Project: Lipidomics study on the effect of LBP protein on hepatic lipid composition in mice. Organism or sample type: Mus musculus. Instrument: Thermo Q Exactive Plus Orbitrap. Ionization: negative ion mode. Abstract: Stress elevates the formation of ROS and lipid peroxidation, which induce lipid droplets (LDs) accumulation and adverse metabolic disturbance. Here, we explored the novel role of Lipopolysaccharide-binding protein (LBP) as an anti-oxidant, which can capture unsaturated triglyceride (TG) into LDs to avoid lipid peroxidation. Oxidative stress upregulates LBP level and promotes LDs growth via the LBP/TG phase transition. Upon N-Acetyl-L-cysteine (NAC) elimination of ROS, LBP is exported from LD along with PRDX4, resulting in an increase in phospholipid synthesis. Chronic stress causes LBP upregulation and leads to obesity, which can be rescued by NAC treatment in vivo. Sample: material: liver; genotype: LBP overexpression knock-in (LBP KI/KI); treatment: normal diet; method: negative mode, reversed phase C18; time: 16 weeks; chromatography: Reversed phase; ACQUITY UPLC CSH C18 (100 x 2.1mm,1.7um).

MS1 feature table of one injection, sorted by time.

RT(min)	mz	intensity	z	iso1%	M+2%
1.73	204.0284	6.4e4	-	-	-
1.73	303.2310	6.2e4	-	-	-
1.73	279.2310	5.4e4	-	-	-
1.73	209.0801	5.4e4	-	-	-
1.75	496.2651	3.0e5	1	28	-
1.75	528.2690	2.0e5	1	33	-
1.75	279.0371	8.3e4	-	-	-
1.75	297.2051	6.2e4	-	-	-
1.75	337.2026	6.0e4	-	-	-
1.75	704.2370	5.7e4	-	-	-
1.75	215.0650	5.7e4	-	-	-
1.75	628.2239	4.8e4	-	-	-
1.75	480.2700	4.4e4	-	-	-
1.78	228.7968	1.1e5	-	-	-
1.78	214.9983	1.1e5	-	-	-
1.78	665.2877	9.8e4	-	-	-
1.78	768.2886	9.0e4	-	-	-
1.78	560.2358	7.8e4	-	-	-
1.78	615.3460	7.8e4	-	-	-
1.78	612.2499	6.9e4	-	-	-
1.78	370.9722	4.8e4	-	-	-
1.78	225.1476	4.4e4	-	-	-
1.78	229.1793	4.2e4	-	-	-
1.80	526.3114	3.1e5	1	41	-
1.80	522.2808	1.1e5	-	-	-
1.80	525.3622	5.8e4	-	-	-
1.80	213.0134	5.4e4	-	-	-
1.80	266.1495	4.3e4	-	-	-
1.82	247.8080	9.8e4	-	-	-
1.82	208.9832	4.3e4	-	-	-
1.84	658.3287	8.4e4	1	31	-
1.84	321.9504	4.9e4	-	-	-
1.84	243.9556	4.3e4	-	-	-
1.84	256.0576	4.2e4	-	-	-
1.87	552.3275	2.0e5	1	35	-
1.87	254.9151	6.2e4	-	-	-
1.87	371.9877	5.6e4	-	-	-
1.87	381.9436	4.6e4	-	-	-
1.87	438.2597	4.2e4	-	-	-
1.89	524.8459	7.1e4	-	-	-
1.89	204.9917	5.1e4	-	-	-
1.89	238.9169	4.9e4	-	-	-
1.89	433.9579	4.9e4	-	-	-
1.89	468.8937	4.2e4	-	-	-
1.91	354.9551	6.9e4	-	-	-
1.91	249.8060	5.0e4	-	-	-
1.91	389.9376	4.2e4	-	-	-
1.93	236.0134	2.2e5	-	-	-
1.93	229.9964	1.7e5	-	-	-
1.93	297.9836	1.5e5	-	-	-
1.93	304.0006	9.8e4	-	-	-
1.93	530.8634	6.7e4	-	-	-
1.93	514.8901	6.5e4	-	-	-
1.93	384.9329	6.4e4	-	-	-
1.93	422.9423	6.2e4	-	-	-
1.93	400.9062	5.9e4	-	-	-
1.93	356.9194	4.8e4	-	-	-
1.93	452.9198	4.2e4	-	-	-
1.95	318.7351	3.2e5	-	-	-
1.95	585.3013	3.1e5	1	32	-
1.95	333.1333	5.3e4	-	-	-
1.95	570.2784	4.8e4	-	-	-
1.95	306.9170	4.4e4	-	-	-
1.98	502.2912	2.7e5	1	32	-
1.98	464.2753	1.2e5	-	-	-
1.98	227.1634	7.3e4	-	-	-
1.98	293.2104	5.4e4	-	-	-
1.98	473.2793	5.4e4	-	-	-
1.98	508.8729	4.8e4	-	-	-
2.00	594.3388	9.6e4	-	-	-
2.00	328.0564	5.3e4	-	-	-
2.02	666.2725	1.3e5	-	-	-
2.02	890.2178	1.1e5	-	-	-
2.02	622.2344	9.4e4	-	-	-
2.02	554.2856	8.8e4	-	-	-
2.02	624.3479	8.4e4	-	-	-
2.02	390.8681	7.2e4	-	-	-
2.02	868.2271	6.6e4	-	-	-
2.02	270.2139	6.0e4	-	-	-
2.02	257.1011	5.6e4	-	-	-
2.02	313.2001	5.0e4	-	-	-
2.05	592.2892	4.0e5	1	30	-
2.05	654.3075	1.8e5	1	54	-
2.05	874.2453	1.7e5	-	-	-
2.05	731.3430	1.4e5	-	-	-
2.05	828.2488	1.4e5	-	-	-
2.05	652.3404	1.3e5	-	-	-
2.05	709.3608	1.0e5	-	-	-
2.05	663.3570	1.0e5	-	-	-
2.05	1165.6133	8.8e4	-	-	-
2.05	750.2399	8.6e4	-	-	-
2.05	720.3278	7.9e4	-	-	-
2.05	457.2784	7.5e4	-	-	-
2.07	806.2585	3.8e5	1	31	-
2.07	598.2850	3.5e5	1	31	31
2.07	760.2630	2.9e5	1	32	-
2.07	686.2562	2.3e5	1	40	-
2.07	754.2440	2.0e5	-	-	-
2.07	1171.6315	1.9e5	1	63	-
2.07	822.2312	1.6e5	-	-	-
2.07	215.0199	1.4e5	-	-	-
2.07	687.3234	1.1e5	-	-	-
2.07	443.2985	9.6e4	-	-	-
2.07	753.2363	9.2e4	-	-	-
2.07	722.2940	8.5e4	-	-	-
2.07	727.2586	7.5e4	-	-	-
2.07	584.3159	7.3e4	-	-	-
2.07	942.2324	7.2e4	-	-	-
2.07	431.2622	7.1e4	-	-	-
2.07	776.2294	6.9e4	-	-	-
2.07	214.9514	6.6e4	-	-	-
2.07	215.0659	6.0e4	-	-	-
2.07	205.0698	4.6e4	-	-	-
2.09	1103.6447	3.7e5	1	54	-
2.09	619.3358	2.6e5	1	34	-
2.09	557.3173	1.9e5	-	-	-
2.09	708.2401	1.9e5	-	-	-
2.09	685.2500	1.9e5	-	-	-
2.09	812.2751	1.6e5	-	-	-
2.09	638.3640	1.4e5	1	53	-
2.09	528.3059	9.1e4	-	-	-
2.09	493.2388	8.8e4	-	-	-
2.09	205.0235	7.9e4	-	-	-
2.09	214.0315	7.8e4	-	-	-
2.09	271.1166	7.6e4	-	-	-
2.09	207.9741	7.6e4	-	-	-
2.09	254.9740	6.3e4	-	-	-
2.11	1061.6741	2.9e5	1	55	-
2.11	660.2776	1.5e5	-	-	-
2.11	222.0477	1.4e5	-	-	-
2.11	336.2522	1.3e5	-	-	-
2.11	640.2513	1.0e5	-	-	-
2.11	283.2622	8.6e4	-	-	-
2.14	301.5419	3.6e5	-	-	-
2.14	1015.5931	1.6e5	-	-	-
2.14	621.3971	1.3e5	-	-	-
2.14	377.2704	1.3e5	-	-	-
2.14	287.2208	1.1e5	-	-	-
2.14	272.2295	8.7e4	-	-	-
2.14	632.3388	8.2e4	-	-	-
2.14	734.2587	7.4e4	-	-	-
2.14	1129.6591	6.8e4	-	-	-
2.14	618.3060	5.8e4	-	-	-
2.14	294.9512	4.5e4	-	-	-
2.16	506.3214	3.0e5	-	-	-
2.16	696.2994	1.6e5	-	-	-
2.16	764.2874	1.6e5	-	-	-
2.16	650.3041	1.5e5	-	-	-
2.16	770.3038	1.0e5	-	-	-
2.16	457.3143	8.8e4	-	-	-
2.16	219.0855	7.7e4	-	-	-
2.16	339.2517	7.3e4	-	-	-
2.16	225.1113	6.5e4	-	-	-
2.18	582.2327	3.4e5	1	27	-
2.18	702.3166	3.3e5	-	-	-
2.18	295.2257	2.5e5	-	-	-
2.18	604.2236	1.5e5	-	-	-
2.18	556.3146	1.2e5	-	-	-
2.18	564.2881	1.2e5	-	-	-
2.18	905.5583	1.1e5	-	-	-
2.18	718.2900	8.4e4	-	-	-
2.18	832.2735	7.7e4	-	-	-
2.21	650.2206	2.2e5	-	-	-
2.21	656.2371	1.9e5	-	-	-
2.21	536.2360	1.7e5	-	-	-
2.21	510.2334	1.6e5	-	-	-
2.21	718.2062	1.4e5	-	-	-
2.21	578.2186	1.0e5	-	-	-
2.21	550.2423	8.2e4	-	-	-
2.21	620.1868	8.0e4	-	-	-
2.21	621.3092	7.4e4	-	-	-
2.21	672.2113	6.9e4	-	-	-
2.23	973.6213	1.6e5	1	47	-
2.23	342.2625	1.2e5	-	-	-
2.23	552.1990	9.6e4	-	-	-
2.23	569.3521	8.6e4	-	-	-
2.23	217.1061	6.0e4	-	-	-
2.23	232.9294	5.7e4	-	-	-
2.25	683.2778	1.6e5	-	-	-
2.25	506.2854	1.6e5	-	-	-
2.25	630.2388	8.2e4	-	-	-
2.25	931.5735	7.7e4	-	-	-
2.25	217.0281	5.9e4	-	-	-
2.25	646.2042	5.8e4	-	-	-
2.25	215.1635	5.7e4	-	-	-
2.27	592.3590	2.6e5	1	32	-
2.27	729.2743	2.6e5	1	38	-
2.27	562.2521	1.4e5	-	-	-
2.27	699.2401	1.2e5	-	-	-
2.27	228.7968	1.1e5	-	-	-
2.27	657.2756	1.1e5	-	-	-
2.27	325.1999	9.6e4	-	-	-
2.27	865.2482	8.3e4	-	-	-
2.27	253.1426	4.8e4	-	-	-
2.27	243.0855	4.8e4	-	-	-
2.29	390.2658	2.1e5	-	-	-
2.29	797.2612	1.6e5	1	32	-
2.29	871.2643	8.3e4	-	-	-
2.29	279.0372	6.4e4	-	-	-
2.29	294.1773	5.5e4	-	-	-
2.29	725.2621	5.5e4	-	-	-
2.29	251.9874	5.0e4	-	-	-
2.32	735.2918	3.6e5	1	40	17
2.32	608.2493	2.1e5	-	-	-
2.32	803.2793	1.7e5	1	43	-
2.32	676.2357	1.7e5	-	-	-
2.32	682.2536	1.5e5	-	-	-
2.32	698.2314	1.1e5	-	-	-
2.32	625.3327	1.1e5	-	-	-
2.32	744.2220	1.0e5	-	-	-
2.32	751.2630	9.2e4	-	-	-
2.32	350.2677	8.9e4	-	-	-
2.32	697.3524	8.8e4	-	-	-
2.32	819.2486	7.3e4	-	-	-
2.32	213.0135	6.1e4	-	-	-
2.32	536.2506	5.4e4	-	-	-
2.32	292.9849	5.2e4	-	-	-
2.32	933.2332	4.8e4	-	-	-
2.32	812.2081	4.3e4	-	-	-
2.34	664.4162	2.6e5	1	34	-
2.34	698.4209	7.5e4	-	-	-
2.34	767.2270	6.5e4	-	-	-
2.34	835.2146	5.4e4	-	-	-
2.34	324.2522	5.3e4	-	-	-
2.34	377.0837	4.9e4	-	-	-
2.34	312.2242	4.8e4	-	-	-
2.34	262.1358	4.6e4	-	-	-
2.36	214.9983	9.9e4	-	-	-
2.36	208.9831	5.7e4	-	-	-
2.36	257.2103	4.6e4	-	-	-
2.36	236.0194	4.3e4	-	-	-
2.38	422.9425	6.2e4	-	-	-
2.38	310.8556	4.8e4	-	-	-
2.41	526.3485	1.7e5	1	38	-
2.41	257.1013	4.5e4	-	-	-
2.43	504.3069	1.5e5	1	22	-
2.43	511.3010	1.4e5	1	26	-
2.43	622.3313	8.8e4	-	-	-
2.43	655.4177	8.8e4	1	44	-
2.43	214.9923	5.0e4	-	-	-
2.43	691.3946	4.7e4	-	-	-
2.43	255.1947	4.5e4	-	-	-
2.48	436.2806	2.9e5	1	25	-
2.48	418.2938	7.2e4	-	-	-
2.50	501.9456	4.6e4	-	-	-
2.52	552.3641	9.1e4	1	26	-
2.52	354.9552	6.6e4	-	-	-
2.52	580.3589	5.9e4	-	-	-
2.54	438.2965	5.6e4	-	-	-
2.57	312.2523	1.6e5	1	18	-
2.57	462.2964	7.8e4	-	-	-
2.57	534.2782	6.5e4	-	-	-
2.59	301.2151	7.0e4	-	-	-
2.61	471.3776	8.0e4	-	-	-
2.61	461.3491	4.6e4	-	-	-
2.64	553.2836	4.9e4	-	-	-
2.68	492.3068	5.5e4	-	-	-
2.70	613.3327	2.3e5	1	39	-
2.70	338.2681	9.2e4	-	-	-
2.70	433.9578	7.3e4	-	-	-
2.70	762.4134	5.3e4	-	-	-
2.70	492.8955	4.7e4	-	-	-
2.73	720.4413	5.5e4	-	-	-
2.75	336.8566	4.7e4	-	-	-
2.75	518.8286	4.5e4	-	-	-
2.77	514.3830	2.6e5	1	37	-
2.80	487.3643	2.9e5	1	34	33
2.80	636.3837	7.2e4	1	38	-
2.84	306.9354	2.0e5	-	-	-
2.84	326.2678	1.2e5	-	-	-
2.84	565.3800	7.6e4	-	-	-
2.87	788.2934	8.7e4	-	-	-
2.87	691.3882	5.5e4	-	-	-
2.87	379.9192	4.4e4	-	-	-
2.89	766.3030	3.3e5	1	37	-
2.89	834.2906	2.6e5	1	36	-
2.89	652.3198	1.7e5	1	25	-
2.89	699.3195	1.6e5	-	-	-
2.89	1091.7191	1.6e5	1	54	-
2.89	840.3066	1.4e5	1	41	-
2.89	720.3068	1.3e5	1	43	-
2.89	782.2749	1.3e5	-	-	-
2.89	850.2619	9.7e4	1	47	-
2.89	228.9583	9.0e4	-	-	-
2.89	710.2883	7.7e4	-	-	-
2.89	908.2937	7.6e4	-	-	-
2.89	781.2690	6.8e4	-	-	-
2.89	778.2745	6.4e4	-	-	-
2.89	804.2575	5.5e4	-	-	-
2.89	628.3147	5.5e4	-	-	-
2.89	297.2051	5.3e4	-	-	-
2.89	215.0650	4.8e4	-	-	-
2.91	772.3200	3.6e5	1	41	-
2.91	620.3206	1.8e5	-	-	-
2.91	714.2874	1.6e5	1	29	-
2.91	626.3178	1.5e5	-	-	-
2.91	280.9363	1.4e5	-	-	-
2.91	902.2767	1.3e5	1	45	-
2.91	694.3041	1.1e5	-	-	-
2.91	736.2706	1.1e5	-	-	-
2.91	612.3853	1.0e5	-	-	-
2.91	254.9373	9.2e4	-	-	-
2.91	750.3263	7.4e4	-	-	-
2.91	682.3387	6.7e4	-	-	-
2.91	762.2911	6.5e4	-	-	-
2.91	1159.7058	5.4e4	-	-	-
2.91	245.9688	4.7e4	-	-	-
2.91	652.3798	4.5e4	-	-	-
2.93	230.9540	3.0e5	-	-	-
2.93	558.3298	2.4e5	1	30	32
2.93	585.3506	1.0e5	-	-	-
2.93	669.4067	9.3e4	-	-	-
2.93	688.3084	8.3e4	-	-	-
2.93	918.2477	7.3e4	-	-	-
2.93	243.1220	7.2e4	-	-	-
2.93	856.2809	6.5e4	-	-	-
2.93	271.1169	6.0e4	-	-	-
2.93	896.2586	5.6e4	-	-	-
2.93	214.9923	5.2e4	-	-	-
2.93	201.0362	4.8e4	-	-	-
2.95	204.9550	1.1e5	-	-	-
2.95	666.3955	1.1e5	1	47	-
2.95	970.2647	7.1e4	-	-	-
2.95	713.2816	6.8e4	-	-	-
2.95	759.3751	6.6e4	-	-	-
2.95	299.0000	5.8e4	-	-	-
2.95	305.9154	5.1e4	-	-	-
2.95	316.0341	4.6e4	-	-	-
2.95	346.0157	4.6e4	-	-	-
2.95	378.8553	4.4e4	-	-	-
2.98	539.1864	9.6e4	-	-	-
2.98	579.3868	7.8e4	-	-	-
2.98	621.3233	5.2e4	-	-	-
3.00	352.2833	8.7e4	-	-	-
3.00	513.1871	6.1e4	-	-	-
3.00	662.3610	5.9e4	-	-	-
3.00	214.9494	5.6e4	-	-	-
3.00	223.0958	5.3e4	-	-	-
3.00	344.1330	5.2e4	-	-	-
3.00	473.1600	4.7e4	-	-	-
3.00	227.1634	4.4e4	-	-	-
3.02	395.2178	1.1e5	-	-	-
3.02	1003.6692	1.1e5	-	-	-
3.02	379.2661	7.2e4	-	-	-
3.02	386.2707	6.6e4	-	-	-
3.02	282.2500	4.5e4	-	-	-
3.04	600.2567	1.4e5	1	37	-
3.04	716.2058	1.1e5	-	-	-
3.04	596.2754	5.6e4	-	-	-
3.04	622.2370	5.6e4	-	-	-
3.04	592.3198	5.5e4	-	-	-
3.04	463.2860	5.4e4	-	-	-
3.04	309.1689	4.8e4	-	-	-
3.04	293.2103	4.8e4	-	-	-
3.04	285.2415	4.6e4	-	-	-
3.07	678.2513	3.5e5	1	37	-
3.07	538.2648	1.9e5	1	30	27
3.07	814.2250	1.6e5	-	-	-
3.07	961.6218	1.3e5	-	-	-
3.07	564.2680	1.3e5	-	-	-
3.07	301.5406	8.9e4	-	-	-
3.07	820.2418	8.8e4	-	-	-
3.07	565.2843	8.7e4	-	-	-
3.07	694.2207	8.2e4	-	-	-
3.07	249.8061	7.3e4	-	-	-
3.07	649.3411	7.2e4	-	-	-
3.07	690.2226	6.6e4	-	-	-
3.07	594.2870	6.2e4	-	-	-
3.07	830.1950	5.5e4	-	-	-
3.07	1051.5900	5.4e4	-	-	-
3.07	761.2026	4.8e4	-	-	-
3.07	984.6084	4.4e4	-	-	-
3.09	580.2309	1.5e5	1	41	-
3.09	578.2737	1.1e5	-	-	-
3.09	606.2530	1.1e5	-	-	-
3.09	632.2544	1.1e5	-	-	-
3.09	700.2404	1.0e5	1	46	-
3.09	356.9196	8.2e4	-	-	-
3.09	674.2387	7.6e4	-	-	-
3.09	625.2290	6.6e4	-	-	-
3.09	762.2075	6.0e4	-	-	-
3.09	583.2532	5.9e4	-	-	-
3.09	243.1947	5.8e4	-	-	-
3.09	671.3230	5.2e4	-	-	-
3.09	621.2347	4.9e4	-	-	-
3.11	746.2388	2.3e5	1	28	-
3.11	752.2551	2.0e5	1	29	-
3.11	578.3430	8.1e4	-	-	-
3.11	784.1928	7.5e4	-	-	-
3.11	882.2107	6.8e4	-	-	-
3.11	768.2275	6.2e4	-	-	-
3.11	626.2357	5.7e4	-	-	-
3.11	654.8035	5.3e4	-	-	-
3.11	267.1418	5.1e4	-	-	-
3.11	778.1745	5.1e4	-	-	-
3.11	752.1946	4.4e4	-	-	-
3.14	210.9479	2.5e5	-	-	-
3.14	648.2182	1.6e5	-	-	-
3.14	371.9877	7.6e4	-	-	-
3.14	815.2277	6.4e4	-	-	-
